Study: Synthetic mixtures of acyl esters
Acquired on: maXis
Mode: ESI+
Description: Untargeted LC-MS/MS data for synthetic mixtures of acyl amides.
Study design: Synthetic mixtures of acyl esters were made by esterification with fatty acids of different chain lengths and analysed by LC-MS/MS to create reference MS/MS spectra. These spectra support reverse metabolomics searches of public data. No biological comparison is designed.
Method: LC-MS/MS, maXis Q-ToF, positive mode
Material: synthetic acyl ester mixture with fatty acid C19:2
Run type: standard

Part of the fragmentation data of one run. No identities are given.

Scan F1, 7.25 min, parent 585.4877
{"peaks": [[147.1146, 99], [149.1322, 176], [151.1100, 143], [161.1320, 123], [175.1473, 160], [193.1566, 129], [249.1438, 701], [291.2315, 439], [474.3123, 98], [585.4879, 999]]}

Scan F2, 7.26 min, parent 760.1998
{"peaks": [[223.0626, 500], [225.0417, 225], [285.0083, 230], [299.0609, 590], [300.0629, 139], [355.0681, 999], [356.0708, 318], [357.0686, 213], [359.0259, 186], [371.1006, 340]]}

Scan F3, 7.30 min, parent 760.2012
{"peaks": [[223.0630, 447], [225.0464, 161], [281.0492, 220], [285.0114, 259], [299.0614, 755], [355.0676, 999], [356.0704, 337], [359.0263, 270], [371.0994, 280], [429.0921, 185]]}

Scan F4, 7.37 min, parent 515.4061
{"peaks": [[179.1443, 115], [185.1331, 108], [226.2219, 108], [239.0934, 189], [291.2300, 112], [512.3272, 151], [515.4105, 999]]}

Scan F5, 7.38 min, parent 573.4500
{"peaks": [[147.1145, 58], [161.1303, 54], [163.1470, 83], [185.1540, 59], [249.1443, 103], [250.1487, 50], [268.2627, 145], [286.2720, 237], [291.2346, 123], [573.4485, 999]]}

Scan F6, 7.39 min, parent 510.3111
{"peaks": [[153.1269, 14], [163.1474, 16], [170.1522, 15], [181.1585, 13], [198.1841, 35], [248.1628, 612], [249.1680, 93], [398.1867, 64], [399.1864, 28], [510.3101, 999]]}

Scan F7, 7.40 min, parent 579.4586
{"peaks": [[193.1562, 20], [263.1975, 23], [265.1763, 112], [291.2289, 15], [339.2511, 42], [505.3867, 38], [576.4147, 35], [576.4649, 19], [577.4022, 17], [579.4585, 999]]}

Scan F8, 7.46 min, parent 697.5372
{"peaks": [[291.2371, 153], [338.3405, 115], [339.3578, 84], [385.2678, 90], [387.2865, 86], [403.2834, 198], [627.4876, 189], [628.4919, 91], [695.5015, 123], [697.5340, 999]]}

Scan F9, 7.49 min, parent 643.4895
{"peaks": [[273.2229, 84], [291.2323, 425], [323.2735, 78], [327.2087, 81], [349.2363, 123], [473.3590, 82], [487.3743, 93], [573.4498, 77], [641.5286, 165], [643.4873, 999]]}

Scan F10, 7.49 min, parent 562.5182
{"peaks": [[163.1419, 29], [254.2458, 29], [268.2633, 813], [269.2649, 210], [286.2724, 999], [287.2766, 191], [288.2832, 36], [562.5119, 53]]}

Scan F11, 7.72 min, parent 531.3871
{"peaks": [[529.3752, 62], [531.3849, 999]]}

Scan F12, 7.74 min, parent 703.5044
{"peaks": [[265.1779, 74], [291.2297, 135], [339.2499, 78], [373.2701, 999], [374.2722, 228], [387.2844, 91], [667.5262, 697], [668.5283, 299], [669.5259, 70], [703.5060, 302]]}

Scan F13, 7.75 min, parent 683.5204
{"peaks": [[249.1445, 410], [263.1601, 999], [277.1766, 575], [278.1762, 176], [291.2310, 730], [318.2793, 226], [336.2918, 215], [443.3483, 372], [646.5178, 167], [683.5238, 203]]}

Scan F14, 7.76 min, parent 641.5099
{"peaks": [[289.2113, 23], [339.2661, 18], [345.2372, 22], [581.4271, 15], [639.4891, 21], [641.5093, 999]]}

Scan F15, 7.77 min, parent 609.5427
{"peaks": [[285.0089, 279], [299.0593, 264], [355.0706, 569], [356.0727, 252], [374.3037, 999], [375.3094, 391], [606.4262, 295], [606.4689, 335], [607.4235, 226], [607.4866, 255]]}

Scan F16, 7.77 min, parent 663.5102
{"peaks": [[291.2314, 64], [383.1388, 71], [439.2018, 304], [440.2075, 98], [495.2649, 999], [496.2674, 313], [551.3275, 638], [552.3300, 284], [607.3908, 418], [608.3955, 180]]}

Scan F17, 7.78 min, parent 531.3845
{"peaks": [[531.3856, 999], [531.4327, 224]]}

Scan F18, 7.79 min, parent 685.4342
{"peaks": [[318.2830, 5], [685.4336, 999]]}

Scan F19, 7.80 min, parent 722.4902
{"peaks": [[439.2023, 129], [495.2643, 855], [496.2676, 277], [551.3266, 999], [552.3297, 391], [607.3901, 974], [608.3932, 432], [663.4529, 640], [664.4565, 286], [685.4351, 643]]}

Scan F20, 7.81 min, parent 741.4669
{"peaks": [[439.2022, 174], [495.2629, 720], [496.2682, 240], [551.3275, 999], [552.3294, 369], [607.3889, 886], [608.3930, 343], [609.3949, 88], [663.4543, 465], [664.4550, 175]]}

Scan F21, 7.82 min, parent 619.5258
{"peaks": [[161.1318, 88], [175.1466, 69], [291.2314, 263], [323.2553, 133], [455.9974, 65], [477.9839, 112], [539.9971, 112], [558.0181, 151], [617.4706, 109], [619.5247, 999]]}

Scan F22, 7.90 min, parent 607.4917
{"peaks": [[265.1772, 120], [291.2326, 54], [339.2482, 43], [533.4005, 26], [535.4304, 13], [604.5098, 20], [605.4288, 129], [605.5051, 40], [607.4919, 999]]}

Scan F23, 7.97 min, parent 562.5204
{"peaks": [[268.2639, 668], [269.2670, 133], [286.2731, 999], [287.2777, 197], [562.5245, 50]]}

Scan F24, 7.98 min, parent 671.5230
{"peaks": [[223.0625, 41], [299.0605, 46], [355.0706, 157], [377.2609, 54], [459.3406, 57], [487.3809, 74], [488.3801, 42], [669.5096, 57], [669.5578, 114], [671.5247, 999]]}

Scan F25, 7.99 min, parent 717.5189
{"peaks": [[307.2250, 180], [339.2511, 147], [387.2868, 999], [388.2898, 182], [679.5240, 439], [680.5358, 272], [681.5433, 893], [682.5446, 477], [715.5102, 189], [717.5178, 326]]}

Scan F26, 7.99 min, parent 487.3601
{"peaks": [[485.3480, 41], [487.3600, 999]]}

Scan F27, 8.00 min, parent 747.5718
{"peaks": [[265.1815, 90], [339.2477, 216], [373.2706, 123], [397.3082, 96], [398.3124, 149], [453.3177, 471], [454.3211, 125], [671.5219, 124], [672.5265, 96], [747.5789, 999]]}

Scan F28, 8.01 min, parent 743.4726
{"peaks": [[245.1520, 207], [265.1770, 301], [299.0637, 181], [337.2521, 302], [339.2500, 376], [355.2634, 391], [397.3099, 999], [398.3129, 335], [671.5217, 162], [672.5180, 154]]}

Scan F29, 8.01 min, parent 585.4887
{"peaks": [[191.0658, 999], [583.4658, 873]]}

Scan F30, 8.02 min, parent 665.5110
{"peaks": [[231.1344, 154], [249.1458, 999], [250.1495, 125], [317.2463, 89], [525.3926, 553], [526.3941, 184], [662.5399, 228], [663.4645, 150], [663.5378, 69], [665.5142, 58]]}

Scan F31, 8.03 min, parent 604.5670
{"peaks": [[310.3089, 626], [311.3156, 137], [328.3206, 999], [329.3267, 349], [330.3255, 41], [604.5679, 74]]}

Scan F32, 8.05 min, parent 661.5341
{"peaks": [[163.1483, 9], [231.1350, 32], [249.1445, 184], [292.2347, 14], [308.2300, 13], [317.2475, 23], [495.2620, 10], [525.3874, 91], [526.3911, 18], [661.5382, 999]]}

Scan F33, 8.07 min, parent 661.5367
{"peaks": [[231.1372, 28], [249.1443, 28], [525.3983, 22], [658.5160, 37], [659.5135, 38], [661.5353, 999]]}

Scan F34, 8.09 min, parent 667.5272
{"peaks": [[249.1473, 95], [331.2250, 78], [373.2690, 618], [374.2754, 156], [525.3895, 96], [526.3846, 48], [664.4558, 39], [665.4543, 46], [665.5097, 58], [667.5284, 999]]}

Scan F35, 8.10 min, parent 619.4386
{"peaks": [[219.0938, 61], [291.2340, 109], [477.9920, 120], [540.0010, 92], [558.0190, 67], [617.5060, 317], [619.4397, 999]]}

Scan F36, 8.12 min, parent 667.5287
{"peaks": [[249.1481, 28], [331.2238, 87], [373.2718, 608], [374.2728, 161], [375.2780, 40], [525.3968, 24], [625.4774, 39], [664.4699, 43], [665.4646, 31], [667.5267, 999]]}

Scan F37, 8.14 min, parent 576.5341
{"peaks": [[161.1303, 256], [282.2794, 999], [283.2867, 384], [300.2930, 417], [573.5062, 404], [574.5081, 326]]}

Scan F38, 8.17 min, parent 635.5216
{"peaks": [[263.2366, 11], [265.1772, 22], [339.2512, 11], [505.3887, 17], [519.4088, 12], [561.4467, 28], [562.4515, 10], [633.4556, 57], [635.5211, 999]]}

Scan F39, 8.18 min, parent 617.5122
{"peaks": [[393.9696, 41], [617.5109, 999]]}

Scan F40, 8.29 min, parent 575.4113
{"peaks": [[193.0858, 29], [282.2784, 362], [283.2843, 58], [300.2897, 999], [301.2917, 190], [575.4132, 682]]}

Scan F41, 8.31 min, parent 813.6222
{"peaks": [[405.3046, 8], [813.6225, 999]]}

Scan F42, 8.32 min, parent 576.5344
{"peaks": [[268.2633, 109], [282.2777, 474], [283.2817, 80], [284.2807, 30], [286.2770, 37], [300.2890, 999], [301.2941, 203], [573.4963, 33], [574.4968, 41], [576.5320, 114]]}

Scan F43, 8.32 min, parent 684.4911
{"peaks": [[163.1479, 120], [224.2017, 130], [231.2109, 230], [273.2220, 325], [318.2791, 999], [319.2838, 140], [336.2881, 378], [387.2864, 130], [681.5538, 389], [682.5471, 278]]}

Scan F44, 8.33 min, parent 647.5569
{"peaks": [[291.2332, 69], [321.2383, 89], [323.2523, 135], [645.5423, 999], [647.5500, 289]]}

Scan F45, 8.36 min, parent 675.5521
{"peaks": [[672.5160, 10], [672.5658, 13], [673.5316, 10], [675.5519, 999]]}

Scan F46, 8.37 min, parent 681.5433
{"peaks": [[231.2130, 30], [291.2308, 47], [318.2832, 77], [387.2875, 690], [388.2887, 226], [389.2955, 42], [678.4894, 39], [678.5651, 49], [681.5441, 999]]}

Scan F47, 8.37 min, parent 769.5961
{"peaks": [[339.2452, 9], [629.4824, 8], [769.5934, 999]]}

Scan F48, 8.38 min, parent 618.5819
{"peaks": [[324.3256, 487], [325.3306, 132], [329.1663, 44], [342.3362, 999], [343.3390, 318], [353.3524, 40], [539.9946, 40], [618.5744, 89]]}

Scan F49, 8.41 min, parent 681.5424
{"peaks": [[237.1050, 26], [387.2869, 999], [388.2886, 250], [389.3040, 59], [681.5432, 888]]}

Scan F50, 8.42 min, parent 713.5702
{"peaks": [[295.1561, 25], [557.4532, 110], [558.4586, 66], [571.4689, 201], [572.4725, 43], [713.5687, 999]]}

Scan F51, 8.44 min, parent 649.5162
{"peaks": [[355.2610, 644], [356.2612, 403], [646.5347, 999], [647.5366, 580]]}

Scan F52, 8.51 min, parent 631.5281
{"peaks": [[628.5407, 28], [631.5277, 999]]}

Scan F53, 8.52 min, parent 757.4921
{"peaks": [[265.1769, 735], [321.2386, 230], [339.2509, 969], [340.2523, 311], [347.2941, 127], [387.2862, 283], [685.5374, 999], [686.5385, 448], [721.5137, 299], [722.5157, 178]]}

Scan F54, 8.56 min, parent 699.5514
{"peaks": [[263.1558, 47], [281.1682, 72], [291.2270, 56], [339.2292, 52], [405.2973, 128], [487.3697, 44], [501.3876, 46], [515.4089, 52], [529.4287, 76], [699.5513, 999]]}

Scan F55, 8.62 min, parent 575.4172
{"peaks": [[282.2771, 38], [573.3588, 41], [573.3975, 60], [573.4873, 270], [575.4124, 999]]}

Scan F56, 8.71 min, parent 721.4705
{"peaks": [[291.2302, 295], [292.2322, 72], [317.2436, 75], [333.2801, 66], [355.2604, 999], [356.2636, 303], [373.2692, 130], [649.5168, 450], [650.5193, 254], [721.4620, 61]]}

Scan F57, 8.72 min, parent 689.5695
{"peaks": [[315.9427, 47], [686.5267, 55], [687.5488, 142], [689.5709, 999]]}

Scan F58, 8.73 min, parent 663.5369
{"peaks": [[265.1751, 999], [266.1793, 183], [339.2504, 859], [369.2758, 135], [547.4362, 127], [661.4507, 135], [661.5353, 452]]}

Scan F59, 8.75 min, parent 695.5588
{"peaks": [[175.1473, 14], [237.1059, 15], [291.2309, 27], [371.2901, 39], [372.2968, 31], [401.3024, 999], [402.3045, 251], [403.3093, 49], [693.4719, 68], [695.5607, 261]]}

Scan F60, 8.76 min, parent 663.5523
{"peaks": [[209.1157, 35], [265.1749, 240], [339.2491, 168], [340.2588, 26], [547.4404, 25], [660.5179, 34], [661.4435, 24], [661.5316, 73], [663.5499, 999]]}

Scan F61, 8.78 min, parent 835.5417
{"peaks": [[291.2315, 63], [469.3290, 999], [470.3315, 299], [471.3368, 54], [487.3364, 62], [505.3026, 81], [607.4689, 50], [763.5836, 289], [764.5902, 141], [799.5592, 72]]}

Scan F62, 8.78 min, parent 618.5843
{"peaks": [[324.3255, 999], [325.3289, 209], [342.3363, 413], [343.3406, 169], [540.0014, 71], [618.5844, 135]]}

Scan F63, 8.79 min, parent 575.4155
{"peaks": [[268.2602, 46], [573.3352, 42], [573.4023, 71], [575.4132, 999]]}

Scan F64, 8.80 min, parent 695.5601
{"peaks": [[371.2921, 86], [401.3036, 999], [402.3084, 208], [693.4730, 228], [695.5689, 536]]}

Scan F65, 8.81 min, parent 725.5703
{"peaks": [[331.2204, 153], [355.2533, 52], [360.3315, 85], [373.2719, 55], [431.3121, 334], [432.3235, 80], [571.4780, 52], [722.5093, 73], [722.5983, 116], [725.5702, 999]]}

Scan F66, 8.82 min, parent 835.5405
{"peaks": [[291.2349, 73], [447.3468, 62], [469.3290, 999], [470.3336, 352], [487.3344, 99], [505.3044, 102], [763.5816, 322], [764.5923, 168], [765.5970, 57], [799.5599, 158]]}

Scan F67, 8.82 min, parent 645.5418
{"peaks": [[643.5644, 12], [645.5427, 999]]}

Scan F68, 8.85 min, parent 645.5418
{"peaks": [[339.2467, 41], [645.5422, 999]]}

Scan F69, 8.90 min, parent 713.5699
{"peaks": [[267.1164, 45], [419.3109, 106], [501.3865, 54], [516.4092, 42], [529.4265, 59], [713.5706, 999]]}

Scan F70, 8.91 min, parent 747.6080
{"peaks": [[382.3101, 119], [676.5757, 51], [744.6048, 49], [745.5964, 80], [747.6117, 999]]}

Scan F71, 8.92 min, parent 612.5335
{"peaks": [[296.2938, 46], [318.2791, 114], [319.2780, 36], [355.2587, 49], [612.5326, 999]]}

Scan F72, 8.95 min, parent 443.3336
{"peaks": [[441.3192, 46], [443.3343, 999]]}

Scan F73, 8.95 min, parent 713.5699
{"peaks": [[291.2308, 37], [419.3149, 112], [557.4565, 41], [710.5735, 128], [711.5873, 63], [713.5678, 999]]}

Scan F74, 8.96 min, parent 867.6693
{"peaks": [[265.1797, 86], [331.2251, 122], [387.2845, 280], [473.3156, 60], [573.4117, 390], [574.4154, 178], [791.8039, 54], [864.6174, 63], [865.6111, 56], [867.6692, 999]]}

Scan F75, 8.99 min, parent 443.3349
{"peaks": [[253.1077, 42], [441.3201, 40], [443.3351, 999]]}

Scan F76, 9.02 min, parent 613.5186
{"peaks": [[355.0671, 24], [613.5180, 999]]}

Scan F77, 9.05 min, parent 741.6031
{"peaks": [[369.2783, 47], [557.4503, 113], [558.4583, 97], [571.4686, 72], [572.4758, 34], [741.6017, 999]]}

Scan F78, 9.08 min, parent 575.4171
{"peaks": [[237.1095, 45], [268.2621, 108], [286.2745, 161], [573.4056, 71], [575.4149, 999]]}

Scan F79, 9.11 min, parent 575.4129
{"peaks": [[268.2636, 150], [286.2743, 310], [573.4133, 46], [575.4135, 999]]}

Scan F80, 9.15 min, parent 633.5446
{"peaks": [[153.1254, 28], [338.3423, 230], [339.3440, 52], [356.3589, 63], [357.3582, 24], [631.4294, 28], [631.5397, 75], [633.5433, 999]]}

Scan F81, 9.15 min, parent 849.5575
{"peaks": [[291.2341, 69], [483.3452, 999], [484.3503, 345], [501.3524, 119], [519.3234, 127], [777.5991, 407], [778.5963, 122], [813.5828, 88], [815.5864, 51]]}

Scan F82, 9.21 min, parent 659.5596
{"peaks": [[291.2306, 26], [659.5590, 999]]}

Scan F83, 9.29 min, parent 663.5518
{"peaks": [[265.1756, 103], [339.2493, 61], [533.4174, 19], [660.5726, 32], [661.5665, 35], [663.5525, 999]]}

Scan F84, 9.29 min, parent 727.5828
{"peaks": [[179.0672, 29], [433.3311, 63], [473.3568, 42], [727.5845, 999]]}

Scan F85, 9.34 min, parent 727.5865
{"peaks": [[429.3340, 43], [430.3359, 83], [433.3275, 116], [434.3373, 31], [459.3575, 55], [473.3559, 74], [571.4723, 52], [724.5968, 31], [725.6039, 39], [727.5864, 999]]}

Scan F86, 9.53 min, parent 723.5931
{"peaks": [[291.2310, 61], [357.2809, 131], [429.3334, 999], [430.3362, 339], [439.2212, 54], [721.5066, 160], [723.5915, 470]]}

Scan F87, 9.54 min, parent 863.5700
{"peaks": [[291.2316, 93], [313.2123, 68], [497.3609, 999], [498.3649, 353], [499.3728, 65], [515.3685, 167], [533.3385, 80], [791.6224, 477], [792.6196, 165], [793.6302, 98]]}

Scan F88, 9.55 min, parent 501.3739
{"peaks": [[501.3768, 999]]}

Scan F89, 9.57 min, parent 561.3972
{"peaks": [[559.3843, 135], [561.3970, 999]]}

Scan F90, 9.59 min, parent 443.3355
{"peaks": [[181.0818, 90], [197.0806, 67], [207.0975, 39], [237.1128, 42], [441.3256, 40], [443.3353, 999]]}

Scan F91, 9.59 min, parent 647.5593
{"peaks": [[645.4626, 25], [645.5482, 33], [647.5579, 999]]}

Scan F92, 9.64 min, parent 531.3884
{"peaks": [[529.3737, 30], [531.3853, 999]]}

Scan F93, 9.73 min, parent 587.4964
{"peaks": [[295.1495, 65], [305.2424, 71], [585.4379, 49], [587.4982, 999]]}

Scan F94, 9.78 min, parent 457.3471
{"peaks": [[455.2195, 55], [457.3478, 999]]}

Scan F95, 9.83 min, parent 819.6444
{"peaks": [[249.1445, 999], [250.1484, 185], [317.2445, 287], [318.2497, 47], [525.3907, 335], [526.3956, 159], [593.4890, 623], [594.4906, 257], [595.4968, 83], [819.6455, 86]]}

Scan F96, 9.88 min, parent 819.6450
{"peaks": [[249.1093, 42], [249.1461, 999], [250.1482, 159], [317.2444, 162], [318.2437, 65], [525.3912, 386], [526.3942, 106], [593.4884, 500], [594.4921, 206], [819.6512, 95]]}

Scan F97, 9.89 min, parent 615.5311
{"peaks": [[615.5317, 999]]}

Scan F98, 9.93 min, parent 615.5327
{"peaks": [[573.4848, 49], [615.5315, 999]]}

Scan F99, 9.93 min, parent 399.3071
{"peaks": [[205.0814, 51], [399.3076, 999]]}

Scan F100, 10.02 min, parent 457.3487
{"peaks": [[455.3404, 53], [457.3466, 999]]}
